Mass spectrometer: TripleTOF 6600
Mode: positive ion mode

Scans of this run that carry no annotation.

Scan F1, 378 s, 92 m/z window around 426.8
120.078, 0.332; 166.083, 0.120; 233.164, 0.205; 376.115, 0.287; 383.164, 0.118; 383.657, 0.205; 390.645, 1.000; 391.143, 0.446; 391.648, 0.155; 398.634, 0.407; 400.189, 0.155; 419.250, 0.114; 455.791, 0.116; 513.778, 0.140

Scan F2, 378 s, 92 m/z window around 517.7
371.795, 0.094; 380.190, 0.286; 398.201, 0.396; 441.798, 0.613; 442.797, 0.239; 443.797, 0.129; 445.794, 0.352; 446.792, 0.089; 459.815, 0.100; 481.256, 0.480; 482.265, 0.126; 509.159, 0.143; 563.278, 1.000; 564.288, 0.317

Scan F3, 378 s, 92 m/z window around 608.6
187.107, 0.071; 233.162, 0.120; 261.157, 0.089; 457.233, 1.000; 457.733, 0.471; 458.240, 0.109; 580.294, 0.102; 587.309, 0.078; 768.444, 0.070; 816.403, 0.242; 817.404, 0.103; 913.459, 0.363; 914.459, 0.265; 915.460, 0.076

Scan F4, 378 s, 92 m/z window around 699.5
215.137, 0.080; 262.083, 0.100; 427.161, 0.128; 458.207, 0.068; 476.211, 0.054; 486.250, 0.047; 528.207, 0.141; 559.237, 0.156; 577.258, 0.089; 672.317, 0.061; 724.332, 0.108; 742.340, 1.000; 743.344, 0.360; 744.344, 0.121

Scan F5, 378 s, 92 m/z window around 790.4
182.080, 0.203; 228.129, 0.138; 700.310, 0.158; 742.341, 0.274; 744.343, 0.119; 764.323, 1.000; 765.330, 0.468; 780.272, 0.155; 941.479, 0.300; 942.469, 0.224; 943.403, 0.167; 1073.437, 0.117; 1173.475, 0.159; 1174.497, 0.110

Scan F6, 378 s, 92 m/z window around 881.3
159.088, 0.490; 581.169, 0.476; 702.137, 0.523; 740.534, 0.627; 746.094, 0.540; 754.121, 0.542; 780.398, 0.759; 786.306, 0.485; 873.404, 0.487; 913.478, 0.498; 921.997, 0.600; 1120.581, 0.661; 1138.589, 1.000; 1139.596, 0.500

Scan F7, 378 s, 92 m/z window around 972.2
864.412, 0.417; 891.342, 0.388; 940.978, 0.743; 941.494, 0.761; 941.953, 0.435; 966.991, 0.385; 991.407, 1.000; 991.442, 0.465; 992.424, 0.484; 993.427, 0.447; 996.458, 0.485; 1017.542, 0.959; 1017.589, 0.751; 1018.542, 0.603

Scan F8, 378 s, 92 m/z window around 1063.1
414.200, 0.350; 641.357, 0.359; 700.306, 0.535; 785.370, 0.362; 815.367, 0.467; 877.466, 0.433; 918.372, 0.495; 943.391, 0.370; 972.484, 0.349; 1026.581, 0.386; 1060.549, 0.392; 1072.435, 0.451; 1173.476, 1.000; 1174.480, 0.383

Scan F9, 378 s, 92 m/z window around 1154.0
839.524, 0.676; 869.414, 0.516; 881.347, 0.433; 901.923, 0.467; 913.441, 0.617; 946.231, 0.598; 962.420, 0.483; 965.932, 0.544; 970.444, 0.606; 971.007, 0.424; 1142.594, 0.493; 1163.627, 0.531; 1173.588, 1.000; 1174.596, 1.000

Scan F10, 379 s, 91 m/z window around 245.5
141.955, 0.255; 149.021, 0.361; 182.958, 0.532; 205.083, 0.264; 207.029, 0.294; 208.942, 0.282; 217.103, 0.292; 223.061, 1.000; 223.985, 0.445; 239.086, 0.364; 260.766, 0.522; 267.059, 0.392; 279.155, 0.467; 281.049, 0.394

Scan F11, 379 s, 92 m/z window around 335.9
120.079, 0.178; 166.083, 0.213; 281.048, 0.497; 282.047, 0.126; 297.079, 0.376; 298.078, 0.102; 299.064, 0.104; 301.134, 0.178; 325.198, 0.109; 362.665, 0.095; 371.672, 1.000; 372.173, 0.259; 372.677, 0.120; 577.262, 0.130

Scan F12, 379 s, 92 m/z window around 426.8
120.078, 0.709; 233.163, 0.564; 261.156, 0.458; 390.648, 1.000; 391.147, 0.229; 398.630, 0.295; 429.577, 0.507; 430.245, 0.251; 434.905, 0.244; 439.260, 0.266; 449.784, 0.248; 459.274, 0.364; 513.785, 0.731; 514.294, 0.320

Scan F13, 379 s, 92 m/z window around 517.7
371.792, 0.115; 380.189, 0.162; 398.200, 0.210; 441.799, 0.684; 442.797, 0.260; 445.792, 0.337; 446.797, 0.131; 449.785, 0.152; 459.812, 0.144; 481.258, 1.000; 482.261, 0.246; 482.828, 0.131; 563.280, 0.571; 564.281, 0.168

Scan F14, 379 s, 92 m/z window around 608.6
233.161, 0.098; 279.132, 0.101; 457.234, 1.000; 457.738, 0.418; 458.240, 0.109; 571.303, 0.094; 584.332, 0.128; 587.306, 0.168; 768.453, 0.141; 816.407, 0.170; 839.490, 0.144; 913.463, 0.584; 914.460, 0.299; 1074.524, 0.112

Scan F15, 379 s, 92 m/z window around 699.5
215.135, 0.121; 262.081, 0.099; 427.162, 0.167; 528.207, 0.156; 559.240, 0.378; 577.264, 0.140; 621.966, 0.136; 672.312, 0.145; 724.322, 0.107; 742.340, 1.000; 742.375, 0.156; 743.346, 0.453; 744.340, 0.120; 773.364, 0.098

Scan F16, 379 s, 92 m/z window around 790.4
129.100, 0.228; 228.132, 0.310; 345.139, 0.237; 528.208, 0.220; 764.321, 1.000; 766.328, 0.320; 780.296, 0.383; 781.354, 0.281; 941.494, 0.263; 942.504, 0.377; 945.471, 0.249; 1001.443, 0.272; 1173.481, 0.376; 1174.495, 0.354

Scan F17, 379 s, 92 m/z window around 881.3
632.558, 0.485; 633.608, 0.538; 688.568, 0.506; 727.519, 0.539; 729.584, 0.447; 762.610, 0.457; 821.656, 0.395; 841.492, 0.400; 842.280, 0.400; 844.413, 0.521; 852.455, 0.443; 913.461, 0.791; 914.472, 1.000; 1139.591, 0.651

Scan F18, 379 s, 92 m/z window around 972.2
751.382, 0.549; 754.508, 0.745; 770.588, 0.475; 773.487, 0.394; 778.559, 0.460; 914.411, 0.428; 940.950, 0.633; 941.474, 0.561; 941.954, 0.380; 957.432, 0.383; 966.999, 0.422; 985.510, 0.444; 991.416, 1.000; 992.468, 0.371

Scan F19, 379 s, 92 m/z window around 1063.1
786.384, 0.711; 788.488, 0.641; 801.619, 0.862; 815.342, 0.797; 846.490, 0.665; 858.483, 0.669; 872.460, 0.899; 908.465, 0.688; 926.444, 0.811; 939.762, 0.700; 1060.576, 0.620; 1061.578, 0.827; 1173.494, 0.695; 1174.502, 1.000

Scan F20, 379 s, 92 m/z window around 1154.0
803.494, 0.788; 843.477, 0.727; 885.451, 0.827; 912.290, 0.671; 913.464, 0.966; 927.622, 0.592; 978.432, 0.956; 980.486, 0.652; 987.491, 0.960; 992.400, 0.788; 1142.613, 0.892; 1173.590, 0.762; 1173.623, 0.809; 1174.670, 1.000

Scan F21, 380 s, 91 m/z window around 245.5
149.021, 0.483; 182.958, 0.500; 190.933, 0.245; 205.084, 0.328; 207.030, 0.360; 208.941, 0.292; 217.102, 0.383; 223.060, 1.000; 223.986, 0.501; 239.085, 0.316; 267.059, 0.494; 269.957, 0.287; 279.157, 0.431; 281.049, 0.439

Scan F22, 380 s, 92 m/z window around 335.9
120.078, 0.141; 166.084, 0.149; 281.048, 1.000; 282.049, 0.252; 283.046, 0.166; 297.079, 0.640; 298.083, 0.146; 299.068, 0.251; 301.138, 0.329; 308.084, 0.119; 325.199, 0.198; 355.068, 0.094; 371.673, 0.708; 372.174, 0.273

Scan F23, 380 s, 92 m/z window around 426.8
120.079, 0.398; 166.082, 0.218; 233.162, 0.590; 261.156, 0.418; 390.647, 0.292; 429.575, 0.914; 429.908, 0.521; 430.240, 0.209; 474.269, 0.475; 474.767, 0.247; 513.784, 1.000; 514.279, 0.215; 521.776, 0.291; 782.443, 0.327

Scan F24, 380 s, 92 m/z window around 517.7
371.793, 0.121; 380.189, 0.113; 398.198, 0.147; 441.796, 0.422; 442.798, 0.252; 443.795, 0.141; 445.794, 0.296; 481.258, 1.000; 482.259, 0.190; 499.290, 0.118; 563.279, 0.336; 651.353, 0.149; 683.379, 0.175; 782.449, 0.157

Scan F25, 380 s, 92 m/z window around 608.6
233.161, 0.145; 279.132, 0.583; 457.232, 1.000; 457.737, 0.380; 584.327, 0.182; 614.825, 0.140; 615.329, 0.127; 644.358, 0.127; 697.417, 0.129; 816.402, 0.267; 820.405, 0.130; 839.484, 0.175; 913.454, 0.620; 914.456, 0.273

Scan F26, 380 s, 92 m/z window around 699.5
215.135, 0.178; 330.162, 0.113; 427.165, 0.147; 444.207, 0.135; 528.203, 0.218; 559.233, 0.550; 672.313, 0.369; 724.319, 0.101; 742.341, 1.000; 743.342, 0.453; 744.338, 0.191; 773.350, 0.114; 823.449, 0.115; 994.500, 0.114

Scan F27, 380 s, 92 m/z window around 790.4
129.101, 0.535; 187.141, 0.545; 493.201, 0.536; 559.223, 0.688; 672.314, 0.770; 755.323, 0.985; 756.333, 0.787; 764.317, 0.795; 773.448, 0.546; 782.440, 0.518; 821.333, 0.668; 821.359, 1.000; 822.360, 0.955; 1045.492, 0.689

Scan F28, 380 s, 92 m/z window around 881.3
610.571, 0.731; 686.155, 0.775; 704.556, 0.786; 719.597, 0.874; 730.467, 1.000; 739.597, 0.725; 752.320, 0.812; 761.467, 0.735; 762.542, 0.736; 768.496, 0.820; 799.441, 0.879; 829.418, 0.767; 917.524, 0.807; 921.987, 0.809

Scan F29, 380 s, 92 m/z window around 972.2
279.124, 0.135; 737.513, 0.122; 771.481, 0.125; 820.488, 0.116; 835.577, 0.117; 941.492, 0.138; 947.531, 1.000; 948.524, 0.609; 949.522, 0.139; 953.514, 0.125; 966.489, 0.147; 991.401, 0.163; 991.431, 0.113; 1187.605, 0.124

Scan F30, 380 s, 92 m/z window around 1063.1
741.072, 0.566; 796.381, 0.620; 828.434, 0.599; 880.393, 0.617; 883.534, 0.550; 890.470, 1.000; 894.366, 0.553; 908.299, 0.627; 928.656, 0.528; 935.548, 0.565; 944.332, 0.959; 1045.367, 0.672; 1174.495, 0.634; 1182.620, 0.874
